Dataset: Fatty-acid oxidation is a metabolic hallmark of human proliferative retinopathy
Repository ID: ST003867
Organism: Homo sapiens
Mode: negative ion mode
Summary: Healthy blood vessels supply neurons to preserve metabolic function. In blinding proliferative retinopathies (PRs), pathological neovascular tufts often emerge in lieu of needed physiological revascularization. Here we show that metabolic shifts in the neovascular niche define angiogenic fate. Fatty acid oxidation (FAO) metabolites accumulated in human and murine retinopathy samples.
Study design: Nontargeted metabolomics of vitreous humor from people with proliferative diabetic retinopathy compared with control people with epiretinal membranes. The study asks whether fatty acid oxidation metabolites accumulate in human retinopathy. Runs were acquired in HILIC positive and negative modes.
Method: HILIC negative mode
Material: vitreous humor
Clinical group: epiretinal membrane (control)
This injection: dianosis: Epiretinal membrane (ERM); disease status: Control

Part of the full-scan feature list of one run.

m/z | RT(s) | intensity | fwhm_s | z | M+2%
89.024 | 21 | 8.7e5 | 1 | - | -
86.000 | 21 | 1.4e6 | 2 | - | -
100.934 | 21 | 8.5e5 | 1 | - | -
112.986 | 21 | 1.8e5 | 20 | - | -
99.020 | 21 | 1.6e5 | 2 | - | -
227.202 | 21 | 1.6e5 | 3 | - | -
255.233 | 21 | 1.2e6 | 8 | 1 | -
283.264 | 21 | 1.0e6 | 3 | 1 | -
109.996 | 21 | 5.5e5 | 4 | - | -
274.060 | 21 | 3.7e5 | 11 | - | -
110.993 | 21 | 3.5e5 | 5 | - | -
194.940 | 21 | 2.3e5 | 8 | - | -
158.912 | 21 | 2.2e5 | 2 | - | -
134.973 | 21 | 1.8e5 | 10 | - | -
77.970 | 21 | 1.6e5 | 6 | - | -
176.984 | 22 | 7.1e5 | 43 | - | -
148.989 | 22 | 2.6e5 | 21 | - | -
163.113 | 22 | 2.3e5 | 89 | - | -
75.009 | 22 | 1.9e5 | 7 | - | -
119.017 | 22 | 1.3e6 | 3 | - | -
117.001 | 22 | 1.6e5 | 8 | - | -
233.047 | 22 | 3.0e5 | 41 | - | -
141.001 | 22 | 2.3e5 | 3 | - | -
116.929 | 23 | 2.1e5 | 11 | - | -
127.001 | 23 | 6.9e5 | 3 | - | -
96.009 | 23 | 2.3e5 | 8 | - | -
208.935 | 23 | 2.0e5 | 40 | - | -
119.017 | 23 | 1.2e6 | 2 | - | -
142.020 | 23 | 5.6e5 | 5 | - | -
205.160 | 23 | 3.1e5 | 92 | - | -
170.960 | 24 | 2.0e5 | 40 | - | -
141.001 | 24 | 2.2e5 | 2 | - | -
100.934 | 25 | 1.3e6 | 5 | - | -
330.998 | 25 | 2.6e5 | 39 | - | -
89.024 | 25 | 1.6e6 | 6 | - | -
146.966 | 25 | 7.7e5 | 11 | - | -
127.001 | 25 | 7.0e5 | 2 | - | -
130.944 | 25 | 6.2e5 | 20 | - | -
190.999 | 25 | 1.8e5 | 14 | - | -
175.035 | 26 | 3.1e5 | 8 | - | -
121.030 | 26 | 1.8e5 | 26 | - | -
119.017 | 26 | 1.1e6 | 3 | 1 | -
299.063 | 26 | 8.1e5 | 45 | - | -
127.001 | 26 | 7.1e5 | 7 | - | -
109.996 | 26 | 4.6e5 | 5 | - | -
215.033 | 26 | 3.1e5 | 40 | - | -
202.986 | 27 | 3.0e5 | 39 | - | -
90.986 | 27 | 1.8e6 | 2 | - | -
212.057 | 27 | 1.8e5 | 4 | - | -
90.986 | 28 | 1.7e6 | 1 | - | -
89.024 | 29 | 1.7e6 | 6 | - | -
119.017 | 30 | 1.1e6 | 2 | - | -
175.036 | 30 | 3.5e5 | 7 | - | -
212.058 | 30 | 1.8e5 | 4 | - | -
142.020 | 30 | 5.5e5 | 7 | - | -
214.079 | 30 | 4.2e5 | 44 | - | -
119.017 | 31 | 1.2e6 | 7 | - | -
90.986 | 32 | 1.8e6 | 3 | - | -
100.934 | 32 | 1.4e6 | 6 | - | -
187.977 | 32 | 1.7e5 | 39 | - | -
141.001 | 32 | 2.5e5 | 8 | - | -
253.021 | 33 | 1.3e6 | 60 | - | -
109.996 | 33 | 4.2e5 | 11 | - | -
212.061 | 33 | 3.5e5 | 1 | - | -
212.092 | 33 | 2.6e5 | 9 | - | -
247.062 | 33 | 2.6e5 | 42 | - | -
142.020 | 34 | 6.0e5 | 13 | - | -
254.020 | 35 | 1.7e5 | 2 | - | -
89.024 | 35 | 1.7e6 | 3 | - | -
100.934 | 35 | 1.4e6 | 3 | - | -
212.084 | 36 | 8.5e5 | 23 | - | -
175.036 | 36 | 3.8e5 | 6 | - | -
289.073 | 36 | 1.7e5 | 15 | - | -
85.027 | 37 | 1.7e5 | 2 | - | -
174.955 | 37 | 6.4e5 | 61 | - | -
127.001 | 38 | 7.8e5 | 6 | - | -
511.328 | 38 | 1.9e5 | 37 | - | -
257.046 | 38 | 5.0e5 | 75 | - | -
141.001 | 39 | 1.7e5 | 3 | - | -
173.958 | 39 | 9.8e5 | 59 | - | -
215.005 | 40 | 2.9e5 | 46 | - | -
100.934 | 40 | 1.4e6 | 5 | - | -
175.036 | 40 | 3.4e5 | 7 | - | -
89.024 | 40 | 1.7e6 | 3 | - | -
351.094 | 40 | 4.7e5 | 52 | - | -
383.120 | 41 | 2.7e5 | 37 | - | -
146.966 | 41 | 6.1e5 | 22 | - | -
212.095 | 41 | 1.6e5 | 9 | - | -
90.986 | 41 | 1.9e6 | 4 | - | -
119.017 | 41 | 1.1e6 | 3 | - | -
345.014 | 41 | 3.4e5 | 41 | - | -
175.037 | 42 | 3.4e5 | 6 | - | -
109.996 | 42 | 4.4e5 | 6 | - | -
157.033 | 42 | 2.5e5 | 39 | - | -
89.024 | 42 | 1.7e6 | 2 | - | -
100.934 | 42 | 1.5e6 | 2 | - | -
127.001 | 42 | 7.4e5 | 5 | - | -
115.921 | 42 | 2.1e5 | 27 | - | -
232.925 | 43 | 8.6e5 | 40 | - | -
212.061 | 43 | 3.7e5 | 13 | - | -
261.057 | 43 | 2.9e5 | 41 | - | -
156.013 | 44 | 1.4e6 | 5 | - | -
119.017 | 45 | 1.1e6 | 3 | - | -
169.963 | 45 | 2.5e5 | 41 | - | -
89.024 | 45 | 1.6e6 | 2 | - | -
110.993 | 45 | 3.2e5 | 22 | - | -
105.989 | 45 | 1.9e5 | 5 | - | -
86.000 | 46 | 4.8e5 | 15 | - | -
175.036 | 46 | 3.6e5 | 10 | - | -
267.036 | 46 | 9.3e5 | 60 | - | -
196.994 | 46 | 3.3e5 | 58 | - | -
124.012 | 46 | 1.6e5 | 2 | - | -
233.924 | 46 | 1.8e5 | 16 | - | -
212.058 | 47 | 2.4e5 | 6 | - | -
100.934 | 47 | 1.4e6 | 5 | - | -
365.110 | 47 | 3.6e5 | 44 | - | -
397.136 | 47 | 1.8e5 | 39 | - | -
89.024 | 48 | 1.7e6 | 1 | - | -
198.966 | 48 | 2.8e5 | 41 | - | -
90.986 | 48 | 1.8e6 | 3 | - | -
187.973 | 48 | 1.3e6 | 54 | - | -
188.971 | 48 | 9.0e5 | 58 | - | -
175.036 | 48 | 3.7e5 | 3 | - | -
225.080 | 48 | 2.7e5 | 52 | - | -
246.940 | 48 | 7.2e5 | 40 | - | -
141.001 | 48 | 2.0e5 | 8 | - | -
156.013 | 49 | 1.3e6 | 63 | - | -
109.996 | 49 | 4.5e5 | 11 | - | -
101.934 | 49 | 2.0e5 | 38 | - | -
90.986 | 49 | 1.6e6 | 2 | - | -
89.024 | 49 | 1.6e6 | 1 | 1 | -
287.044 | 49 | 1.9e5 | 39 | - | -
100.934 | 50 | 1.4e6 | 2 | - | -
156.944 | 50 | 2.8e5 | 38 | - | -
257.070 | 50 | 2.7e5 | 38 | - | -
89.024 | 50 | 1.6e6 | 2 | 1 | -
127.001 | 50 | 8.0e5 | 2 | - | -
182.979 | 50 | 2.7e5 | 42 | - | -
211.010 | 50 | 2.5e5 | 40 | - | -
138.020 | 50 | 1.6e5 | 11 | - | -
286.047 | 50 | 2.0e5 | 26 | - | -
119.017 | 51 | 1.2e6 | 9 | - | -
155.947 | 51 | 3.9e5 | 60 | - | -
312.987 | 51 | 2.3e5 | 39 | - | -
141.001 | 52 | 1.8e5 | 6 | - | -
90.986 | 52 | 1.7e6 | 1 | - | -
90.986 | 54 | 1.8e6 | 2 | - | -
77.970 | 54 | 1.8e5 | 11 | - | -
90.986 | 54 | 1.8e6 | 2 | - | -
127.001 | 55 | 6.9e5 | 4 | 1 | -
100.934 | 55 | 1.4e6 | 4 | - | -
175.036 | 55 | 3.5e5 | 13 | - | -
89.024 | 55 | 1.7e6 | 2 | - | -
119.017 | 55 | 1.2e6 | 2 | 1 | -
188.978 | 56 | 1.9e5 | 40 | - | -
260.956 | 56 | 2.9e5 | 34 | - | -
89.024 | 56 | 1.6e6 | 2 | - | -
201.989 | 56 | 3.8e5 | 52 | - | -
141.001 | 56 | 2.0e5 | 8 | - | -
696.320 | 56 | 1.7e5 | 3 | - | -
212.059 | 57 | 1.8e5 | 4 | - | -
100.934 | 57 | 1.4e6 | 2 | - | -
165.041 | 57 | 7.1e5 | 10 | - | -
127.001 | 57 | 6.6e5 | 1 | - | -
695.316 | 57 | 4.3e5 | 3 | - | -
254.961 | 57 | 3.0e5 | 60 | - | -
90.986 | 59 | 1.8e6 | 3 | - | -
157.123 | 59 | 1.6e6 | 6 | 1 | -
100.934 | 59 | 1.3e6 | 3 | - | -
313.079 | 59 | 3.8e5 | 6 | 1 | -
242.176 | 59 | 1.2e6 | 6 | 1 | -
367.213 | 59 | 2.4e5 | 2 | - | -
233.166 | 60 | 2.6e5 | 4 | - | -
240.059 | 60 | 2.2e5 | 2 | - | -
223.028 | 60 | 5.5e5 | 7 | - | -
239.060 | 60 | 1.4e6 | 4 | - | -
186.114 | 60 | 8.3e5 | 5 | 1 | -
389.291 | 60 | 2.9e5 | 4 | 1 | -
417.323 | 60 | 2.5e5 | 4 | 1 | -
226.181 | 60 | 2.0e5 | 6 | - | -
170.119 | 60 | 1.8e5 | 3 | - | -
297.047 | 60 | 1.8e5 | 4 | - | -
157.033 | 61 | 2.4e5 | 7 | - | -
221.085 | 61 | 2.2e5 | 35 | - | -
202.054 | 61 | 1.9e5 | 13 | - | -
299.150 | 61 | 1.9e5 | 8 | - | -
208.069 | 61 | 8.3e5 | 45 | - | -
291.102 | 61 | 2.1e5 | 11 | - | -
357.192 | 61 | 2.0e5 | 6 | - | -
155.072 | 62 | 5.3e5 | 9 | - | -
414.255 | 62 | 3.4e5 | 4 | 1 | -
205.054 | 62 | 3.0e5 | 64 | - | -
387.203 | 62 | 2.4e5 | 7 | - | -
343.177 | 62 | 1.6e5 | 4 | - | -
497.334 | 62 | 3.4e5 | 4 | 1 | -
111.045 | 62 | 2.2e5 | 11 | - | -
257.187 | 62 | 1.6e5 | 4 | - | -
285.101 | 62 | 1.7e6 | 68 | - | -
527.345 | 62 | 1.4e6 | 5 | 1 | -
299.117 | 62 | 6.3e5 | 56 | - | -
515.328 | 62 | 4.5e5 | 5 | 1 | -
97.066 | 62 | 3.2e5 | 8 | - | -
241.108 | 62 | 2.8e5 | 7 | - | -
373.187 | 62 | 2.1e5 | 6 | - | -
459.312 | 62 | 2.1e5 | 6 | - | -
263.107 | 62 | 1.6e5 | 6 | - | -
221.155 | 62 | 1.6e5 | 6 | - | -
255.124 | 62 | 1.6e5 | 7 | - | -
99.045 | 62 | 8.2e5 | 8 | - | -
511.348 | 62 | 7.1e5 | 4 | 1 | -
489.303 | 62 | 3.5e5 | 5 | 1 | -
488.309 | 62 | 3.4e5 | 5 | - | -
309.171 | 62 | 2.3e5 | 7 | - | -
583.282 | 62 | 2.0e5 | 6 | - | -
267.124 | 62 | 1.9e5 | 5 | - | -
492.286 | 62 | 1.7e5 | 6 | - | -
432.265 | 62 | 1.7e5 | 6 | - | -
468.286 | 62 | 1.6e5 | 5 | - | -
433.297 | 63 | 6.6e5 | 10 | - | -
87.009 | 63 | 5.2e5 | 12 | - | -
113.061 | 63 | 4.8e5 | 8 | - | -
267.091 | 63 | 2.4e5 | 15 | - | -
253.075 | 63 | 2.4e5 | 55 | - | -
257.140 | 63 | 2.2e5 | 5 | - | -
195.103 | 63 | 1.6e5 | 6 | - | -
514.325 | 63 | 1.4e6 | 7 | - | -
142.020 | 63 | 8.2e5 | 29 | - | -
113.022 | 63 | 7.8e5 | 68 | - | -
99.006 | 63 | 4.6e5 | 81 | - | -
416.270 | 63 | 4.5e5 | 13 | 1 | -
192.070 | 63 | 3.4e5 | 12 | - | -
273.134 | 63 | 2.7e5 | 10 | - | -
220.065 | 63 | 2.5e5 | 15 | - | -
313.130 | 63 | 1.9e5 | 6 | - | -
327.182 | 63 | 1.7e5 | 6 | - | -
487.306 | 63 | 1.1e6 | 4 | - | -
271.119 | 63 | 5.1e5 | 11 | 1 | -
329.161 | 63 | 4.4e5 | 7 | - | -
194.053 | 63 | 3.9e5 | 13 | - | -
185.082 | 63 | 3.9e5 | 9 | - | -
253.108 | 63 | 2.3e5 | 6 | - | -
139.077 | 63 | 2.1e5 | 8 | - | -
211.065 | 64 | 3.7e5 | 25 | - | -
317.161 | 64 | 3.2e5 | 7 | - | -
390.255 | 64 | 2.3e5 | 5 | - | -
226.158 | 64 | 3.9e5 | 10 | - | -
239.092 | 64 | 2.6e5 | 7 | - | -
223.020 | 64 | 2.1e5 | 7 | - | -
359.172 | 64 | 2.0e5 | 4 | - | -
217.003 | 64 | 4.7e5 | 12 | - | -
301.130 | 64 | 2.3e5 | 9 | - | -
259.155 | 64 | 2.1e5 | 4 | - | -
434.300 | 64 | 2.0e5 | 6 | - | -
334.144 | 64 | 1.7e5 | 5 | - | -
287.044 | 64 | 1.6e5 | 6 | - | -
331.177 | 64 | 1.6e5 | 6 | - | -
473.219 | 64 | 1.1e6 | 11 | - | -
271.086 | 64 | 1.0e6 | 60 | - | -
175.035 | 64 | 4.1e5 | 12 | - | -
257.103 | 64 | 3.8e5 | 8 | - | -
315.145 | 64 | 2.6e5 | 8 | - | -
331.140 | 64 | 2.3e5 | 7 | - | -
293.176 | 64 | 2.2e5 | 10 | - | -
525.344 | 64 | 2.1e5 | 6 | - | -
391.238 | 64 | 1.8e5 | 6 | - | -
371.172 | 64 | 1.6e5 | 7 | - | -
127.001 | 65 | 7.2e5 | 37 | - | -
508.318 | 65 | 2.0e5 | 5 | - | -
333.156 | 65 | 1.9e5 | 6 | - | -
137.061 | 65 | 1.8e5 | 6 | - | -
365.223 | 65 | 1.8e5 | 2 | - | -
247.170 | 65 | 1.5e6 | 10 | 1 | -
211.084 | 65 | 6.5e5 | 10 | - | -
195.051 | 65 | 2.8e5 | 14 | - | -
494.302 | 65 | 2.8e5 | 11 | - | -
174.059 | 65 | 2.4e5 | 24 | - | -
100.934 | 65 | 1.2e6 | 5 | - | -
261.138 | 65 | 8.3e5 | 11 | - | -
201.077 | 65 | 5.7e5 | 10 | - | -
194.057 | 65 | 4.6e5 | 55 | - | -
407.281 | 65 | 4.4e5 | 10 | 1 | -
287.114 | 65 | 3.7e5 | 11 | - | -
345.156 | 65 | 2.9e5 | 8 | - | -
160.912 | 65 | 2.7e5 | 89 | - | -
246.995 | 65 | 2.0e5 | 8 | - | -
343.140 | 65 | 1.6e5 | 5 | - | -
474.222 | 65 | 3.2e5 | 10 | - | -
511.329 | 65 | 2.6e5 | 11 | 1 | -
245.844 | 66 | 1.6e5 | 12 | - | -
89.024 | 66 | 1.8e6 | 7 | - | -
340.237 | 66 | 8.1e5 | 9 | - | -
159.066 | 66 | 2.0e5 | 7 | - | -
215.093 | 66 | 2.3e5 | 7 | - | -
169.018 | 67 | 2.7e5 | 64 | - | -
158.912 | 67 | 2.7e5 | 55 | - | -
129.061 | 67 | 1.4e6 | 2 | - | -
100.934 | 67 | 1.3e6 | 2 | - | -
263.135 | 67 | 3.1e5 | 11 | - | -
450.176 | 67 | 7.2e5 | 8 | 1 | -
275.150 | 67 | 4.6e5 | 10 | - | -
217.108 | 67 | 4.5e5 | 10 | 1 | -
288.157 | 67 | 2.3e5 | 10 | - | -
231.087 | 67 | 1.7e5 | 8 | - | -
362.186 | 67 | 2.0e5 | 9 | - | -
129.019 | 68 | 2.3e5 | 2 | - | -
123.012 | 68 | 1.6e6 | 3 | - | -
146.025 | 68 | 1.8e5 | 8 | - | -
361.182 | 69 | 7.1e5 | 10 | - | -
451.214 | 69 | 4.9e5 | 9 | - | -
90.986 | 70 | 1.8e6 | 10 | - | -
100.934 | 70 | 1.5e6 | 2 | - | -
145.014 | 70 | 1.1e6 | 3 | - | -
129.019 | 70 | 6.1e5 | 2 | - | -
127.040 | 70 | 2.8e5 | 23 | - | -
83.014 | 70 | 1.9e5 | 2 | - | -
97.029 | 70 | 1.9e5 | 12 | - | -
181.010 | 70 | 1.8e5 | 4 | - | -
175.061 | 70 | 2.5e5 | 8 | - | -
211.073 | 71 | 2.3e5 | 9 | - | -
178.087 | 71 | 1.8e5 | 22 | - | -
232.979 | 71 | 3.3e5 | 52 | - | -
454.189 | 71 | 1.8e5 | 4 | 1 | -
130.087 | 71 | 2.2e5 | 7 | - | -
212.092 | 71 | 1.9e5 | 14 | - | -
198.071 | 72 | 3.6e5 | 9 | - | -
146.966 | 72 | 2.0e5 | 4 | - | -
262.231 | 72 | 1.6e5 | 29 | - | -
199.171 | 72 | 1.7e5 | 10 | - | -
71.014 | 72 | 3.4e5 | 6 | - | -
119.017 | 73 | 1.3e6 | 17 | 1 | -
115.004 | 73 | 3.2e5 | 5 | - | -
83.014 | 73 | 2.6e5 | 2 | - | -
101.934 | 73 | 2.5e5 | 10 | - | -
78.967 | 74 | 1.8e5 | 3 | - | -
453.157 | 74 | 5.7e5 | 8 | - | -
133.051 | 74 | 3.1e5 | 10 | - | -
100.934 | 74 | 1.8e6 | 6 | - | -
129.056 | 74 | 1.9e5 | 15 | - | -
155.002 | 74 | 5.5e5 | 88 | - | -
454.161 | 75 | 2.1e5 | 4 | - | -
145.014 | 75 | 1.8e6 | 5 | - | -
152.055 | 75 | 4.0e5 | 8 | - | -
86.000 | 75 | 1.9e5 | 4 | - | -
75.009 | 75 | 1.3e6 | 5 | - | -
109.996 | 75 | 8.9e5 | 6 | - | -
110.993 | 75 | 5.8e5 | 6 | - | -
115.004 | 75 | 3.0e5 | 5 | - | -
110.000 | 75 | 2.5e5 | 4 | - | -
78.967 | 75 | 2.0e5 | 1 | - | -
112.047 | 75 | 1.9e5 | 2 | - | -
113.055 | 75 | 1.2e6 | 4 | - | -
130.064 | 75 | 8.2e5 | 4 | 1 | -
148.041 | 75 | 3.3e5 | 8 | - | -
146.966 | 75 | 2.6e5 | 3 | - | -
112.055 | 75 | 2.1e5 | 3 | - | -
101.024 | 76 | 9.7e5 | 4 | - | -
113.036 | 76 | 1.8e5 | 8 | - | -
128.055 | 76 | 5.8e5 | 5 | - | -
113.055 | 76 | 1.3e6 | 1 | - | -
110.993 | 76 | 6.1e5 | 2 | - | -
71.014 | 76 | 5.7e5 | 4 | - | -
99.009 | 76 | 5.3e5 | 13 | - | -
83.014 | 76 | 3.2e5 | 4 | - | -
145.014 | 76 | 1.7e6 | 2 | - | -
205.036 | 76 | 1.1e6 | 11 | - | -
247.041 | 76 | 8.7e5 | 66 | - | -
173.046 | 76 | 4.2e5 | 10 | 1 | -
149.082 | 76 | 1.9e5 | 10 | - | -
287.044 | 76 | 1.6e5 | 2 | - | -
130.058 | 76 | 1.6e5 | 6 | - | -
109.996 | 77 | 8.9e5 | 2 | - | -
267.054 | 77 | 2.2e5 | 11 | - | -
101.024 | 77 | 1.2e6 | 1 | - | -
75.009 | 77 | 1.7e6 | 2 | - | -
117.001 | 77 | 1.8e5 | 16 | - | -
267.108 | 78 | 7.9e5 | 13 | - | -
111.009 | 78 | 3.2e5 | 11 | 1 | -
249.038 | 78 | 3.1e5 | 22 | - | -
173.009 | 78 | 2.9e5 | 12 | - | -
91.985 | 78 | 2.1e5 | 12 | - | -
148.989 | 78 | 2.0e5 | 6 | - | -
111.001 | 78 | 2.0e5 | 7 | - | -
175.036 | 78 | 3.6e5 | 17 | - | -
212.089 | 78 | 3.1e5 | 16 | - | -
415.232 | 78 | 2.8e5 | 10 | - | -
128.055 | 78 | 7.3e5 | 3 | - | -
212.058 | 78 | 1.6e5 | 12 | - | -
100.934 | 78 | 1.9e6 | 3 | - | -
207.087 | 78 | 1.6e6 | 11 | - | -
110.993 | 78 | 6.3e5 | 1 | - | -
77.970 | 78 | 3.5e5 | 12 | - | -
261.057 | 78 | 3.1e5 | 15 | - | -
101.024 | 79 | 1.6e6 | 2 | - | -
163.007 | 79 | 4.2e5 | 3 | - | -
101.934 | 79 | 2.5e5 | 10 | - | -
109.996 | 79 | 9.6e5 | 4 | - | -
95.980 | 79 | 3.9e5 | 15 | - | -
112.056 | 79 | 3.2e5 | 7 | - | -
116.072 | 79 | 2.8e5 | 39 | - | -
221.067 | 79 | 2.3e5 | 11 | - | -
